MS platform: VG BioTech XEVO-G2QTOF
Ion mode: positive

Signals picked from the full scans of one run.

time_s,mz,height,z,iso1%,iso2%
172,469.112,4.8e2,-,-,-
172,723.172,4.5e2,-,-,-
172,1090.768,4.2e2,2,103,-
172,1444.345,3.4e2,-,-,-
173,499.129,6.5e2,1,41,-
173,513.106,5.6e2,1,21,-
173,124.076,5.7e2,-,-,-
173,803.149,3.4e2,1,52,-
173,660.177,5.3e2,-,-,-
173,341.091,4.2e2,-,-,-
173,724.184,3.9e2,-,-,-
173,128.950,3.3e2,-,-,-
173,1088.759,3.1e2,2,150,-
173,131.049,5.4e2,-,-,-
173,531.114,4.4e2,-,-,-
173,296.064,4.0e2,-,-,-
173,313.069,3.4e2,-,-,-
173,465.119,3.1e2,-,-,-
173,1443.839,3.1e2,1,70,-
173,518.135,5.2e2,-,-,-
173,950.328,5.1e2,-,-,-
173,448.116,4.4e2,-,-,-
173,356.104,4.1e2,-,-,-
173,735.153,5.5e2,2,145,-
173,1090.737,4.4e2,2,66,-
173,469.119,3.5e2,-,-,-
173,1416.383,7.2e2,-,-,-
173,339.050,4.7e2,-,-,-
173,737.162,4.7e2,-,-,-
173,727.241,3.7e2,-,-,-
173,734.655,3.5e2,-,-,-
173,1445.351,3.1e2,-,-,-
173,177.055,6.6e2,-,-,-
173,1413.347,5.0e2,1,65,-
173,721.164,4.0e2,-,-,-
173,595.265,3.8e2,-,-,-
174,1415.353,8.5e2,-,-,-
174,1419.372,4.0e2,-,-,-
174,179.036,3.8e2,-,-,-
174,706.171,7.0e2,-,-,-
